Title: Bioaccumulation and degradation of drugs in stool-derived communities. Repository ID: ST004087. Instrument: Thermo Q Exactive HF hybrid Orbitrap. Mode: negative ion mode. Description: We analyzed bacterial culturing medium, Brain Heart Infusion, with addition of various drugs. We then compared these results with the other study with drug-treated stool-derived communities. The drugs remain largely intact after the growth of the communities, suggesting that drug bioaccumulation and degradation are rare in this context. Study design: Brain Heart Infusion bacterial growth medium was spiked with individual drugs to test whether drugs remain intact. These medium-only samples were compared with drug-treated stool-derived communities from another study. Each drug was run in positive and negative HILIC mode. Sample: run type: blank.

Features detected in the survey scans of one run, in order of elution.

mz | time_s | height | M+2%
155.0344 | 40 | 3.9e4 | -
325.8620 | 40 | 3.9e4 | -
134.0136 | 40 | 2.8e4 | -
244.9754 | 40 | 1.7e5 | -
101.0599 | 40 | 8.1e4 | -
265.8508 | 40 | 4.1e4 | -
197.9628 | 41 | 8.0e4 | -
190.8818 | 41 | 5.0e4 | -
123.0079 | 41 | 4.0e4 | -
122.8933 | 41 | 4.1e4 | -
170.8835 | 41 | 3.9e4 | -
357.0176 | 41 | 3.8e4 | -
317.8304 | 41 | 3.6e4 | -
225.0155 | 41 | 3.6e4 | -
339.0209 | 41 | 8.1e4 | -
143.8644 | 41 | 6.5e4 | -
109.0099 | 41 | 6.3e4 | -
90.9878 | 41 | 5.0e4 | -
278.0679 | 41 | 4.8e4 | -
319.9710 | 41 | 4.4e4 | -
211.0610 | 41 | 4.3e4 | -
293.0249 | 41 | 3.4e4 | -
104.0425 | 41 | 3.4e4 | -
206.9883 | 41 | 3.0e4 | -
248.9218 | 42 | 1.6e5 | -
224.9086 | 42 | 1.5e5 | -
302.9810 | 42 | 1.2e5 | -
168.8864 | 42 | 9.5e4 | -
353.8488 | 42 | 4.3e4 | -
326.9033 | 42 | 3.4e4 | -
451.0394 | 42 | 2.8e4 | -
433.0307 | 42 | 2.8e4 | -
85.0286 | 42 | 1.1e5 | -
141.8673 | 42 | 9.6e4 | -
239.9030 | 42 | 8.6e4 | -
292.8963 | 42 | 8.3e4 | -
319.2313 | 42 | 7.8e4 | -
122.0240 | 42 | 5.9e4 | -
267.8744 | 42 | 4.6e4 | -
100.9526 | 42 | 4.5e4 | -
195.9055 | 42 | 4.5e4 | -
92.9191 | 42 | 4.2e4 | -
243.8993 | 42 | 4.1e4 | -
283.0011 | 42 | 4.0e4 | -
259.8162 | 42 | 3.7e4 | -
419.0163 | 42 | 3.4e4 | -
265.0305 | 42 | 3.3e4 | -
295.0411 | 42 | 2.8e4 | -
111.0080 | 42 | 2.1e5 | -
189.0400 | 42 | 1.8e5 | -
265.8774 | 42 | 1.7e5 | -
191.8547 | 42 | 9.4e4 | -
275.9061 | 42 | 8.3e4 | -
101.9329 | 42 | 7.0e4 | -
185.8652 | 42 | 6.0e4 | -
261.0778 | 42 | 5.3e4 | -
207.1388 | 42 | 5.3e4 | -
227.0559 | 42 | 4.6e4 | -
240.8552 | 42 | 4.4e4 | -
295.0210 | 42 | 4.4e4 | -
180.9725 | 42 | 4.2e4 | -
79.9564 | 42 | 3.7e4 | -
221.0816 | 42 | 3.2e4 | -
312.9651 | 42 | 2.7e4 | -
90.9864 | 43 | 9.2e4 | -
247.0009 | 43 | 8.3e4 | -
144.9587 | 43 | 6.5e4 | -
218.9884 | 43 | 4.9e4 | -
479.0347 | 43 | 4.1e4 | -
112.0032 | 43 | 3.0e4 | -
188.9487 | 43 | 1.7e5 | -
238.8582 | 43 | 6.8e4 | -
124.9542 | 43 | 3.9e4 | -
194.9050 | 43 | 3.8e4 | -
334.9973 | 43 | 3.6e4 | -
298.9430 | 43 | 3.2e4 | -
68.9842 | 43 | 2.9e4 | -
162.0164 | 43 | 2.6e4 | -
362.9930 | 44 | 6.0e4 | -
250.9950 | 44 | 3.2e4 | -
226.9783 | 44 | 8.0e4 | -
231.0065 | 44 | 4.5e4 | -
278.1876 | 44 | 3.8e4 | -
222.9997 | 44 | 6.7e4 | -
223.0196 | 45 | 1.8e5 | -
159.0069 | 45 | 1.8e5 | -
149.9938 | 45 | 1.1e5 | -
207.0083 | 45 | 8.6e4 | -
387.0267 | 45 | 8.3e4 | -
97.0286 | 45 | 8.1e4 | -
337.0123 | 45 | 7.5e4 | -
431.0340 | 45 | 6.0e4 | -
265.0305 | 45 | 5.8e4 | -
201.1242 | 45 | 5.6e4 | -
106.0402 | 45 | 4.7e4 | -
151.0007 | 45 | 4.4e4 | -
387.0100 | 45 | 3.9e4 | -
201.0177 | 45 | 3.6e4 | -
159.0292 | 45 | 1.9e5 | -
305.2157 | 45 | 1.6e5 | -
191.0133 | 45 | 1.5e5 | -
377.1802 | 45 | 1.0e5 | -
261.0980 | 45 | 9.5e4 | -
204.9926 | 45 | 8.0e4 | -
403.9353 | 45 | 7.7e4 | -
265.1480 | 45 | 7.0e4 | -
311.0153 | 45 | 6.9e4 | -
524.9256 | 45 | 6.8e4 | -
175.0607 | 45 | 5.4e4 | -
225.0613 | 45 | 5.3e4 | -
109.0287 | 45 | 4.9e4 | -
222.9833 | 45 | 4.6e4 | -
386.9711 | 45 | 4.5e4 | -
98.9549 | 45 | 4.4e4 | -
140.0346 | 45 | 4.4e4 | -
463.0225 | 45 | 4.3e4 | -
277.1844 | 46 | 2.5e5 | -
291.2002 | 46 | 2.5e5 | -
165.0187 | 46 | 1.6e5 | -
535.0840 | 46 | 9.6e4 | -
249.0189 | 46 | 8.0e4 | -
351.0282 | 46 | 6.0e4 | -
361.0119 | 46 | 5.8e4 | -
345.0377 | 46 | 5.8e4 | -
279.0080 | 46 | 5.4e4 | -
461.0257 | 46 | 4.5e4 | -
134.0135 | 46 | 3.6e4 | -
369.0446 | 46 | 2.1e5 | -
230.9595 | 46 | 1.7e5 | -
337.1064 | 46 | 1.6e5 | -
397.0001 | 46 | 1.3e5 | -
183.1002 | 46 | 1.3e5 | -
272.9787 | 46 | 1.1e5 | -
114.0188 | 46 | 1.1e5 | -
315.0275 | 46 | 9.2e4 | -
149.0024 | 46 | 9.1e4 | -
251.0148 | 46 | 8.7e4 | -
114.9890 | 46 | 7.6e4 | -
263.0348 | 46 | 7.1e4 | -
116.9200 | 46 | 7.0e4 | -
286.9959 | 46 | 6.6e4 | -
253.0305 | 46 | 5.9e4 | -
403.0215 | 46 | 5.3e4 | -
254.9898 | 46 | 4.8e4 | -
477.0378 | 46 | 4.1e4 | -
301.9815 | 46 | 1.2e5 | -
371.0161 | 46 | 1.2e5 | -
279.0702 | 46 | 8.9e4 | -
82.0698 | 46 | 7.8e4 | -
320.9808 | 46 | 7.6e4 | -
276.9919 | 46 | 6.8e4 | -
157.0111 | 46 | 6.7e4 | -
313.0317 | 46 | 6.5e4 | -
325.0308 | 46 | 6.1e4 | -
274.9963 | 46 | 6.0e4 | -
317.0431 | 46 | 4.9e4 | -
423.9929 | 46 | 4.4e4 | -
112.9878 | 47 | 2.0e5 | -
241.0408 | 47 | 1.4e5 | -
279.0846 | 47 | 1.2e5 | -
319.0571 | 47 | 1.0e5 | -
104.0246 | 47 | 8.2e4 | -
142.9954 | 47 | 8.0e4 | -
381.0194 | 47 | 7.0e4 | -
369.0191 | 47 | 6.4e4 | -
347.0166 | 47 | 6.1e4 | -
68.0132 | 47 | 5.8e4 | -
289.0930 | 47 | 5.4e4 | -
173.0224 | 47 | 5.1e4 | -
135.0056 | 47 | 5.0e4 | -
345.9210 | 47 | 2.6e5 | -
127.0004 | 47 | 2.6e5 | -
184.0794 | 47 | 2.1e5 | -
268.0600 | 47 | 1.9e5 | -
405.1278 | 47 | 1.5e5 | -
465.1011 | 47 | 1.4e5 | -
458.0712 | 47 | 1.1e5 | -
281.0251 | 47 | 9.2e4 | -
303.1085 | 47 | 8.6e4 | -
500.9595 | 47 | 8.5e4 | -
284.9999 | 47 | 7.3e4 | -
413.0256 | 47 | 6.9e4 | -
189.0174 | 47 | 6.9e4 | -
335.0145 | 47 | 6.6e4 | -
275.1136 | 47 | 5.8e4 | -
209.0038 | 48 | 2.6e5 | -
187.0607 | 48 | 2.5e5 | -
329.1405 | 48 | 2.4e5 | -
318.9838 | 48 | 2.3e5 | -
484.0871 | 48 | 2.1e5 | -
182.3876 | 48 | 2.0e5 | -
215.0558 | 48 | 1.9e5 | -
312.0104 | 48 | 1.4e5 | -
421.0911 | 48 | 1.3e5 | -
245.0665 | 48 | 1.3e5 | -
267.0097 | 48 | 1.0e5 | -
307.0028 | 48 | 9.6e4 | -
175.0017 | 48 | 9.1e4 | -
325.0730 | 48 | 8.6e4 | -
450.0946 | 48 | 8.6e4 | -
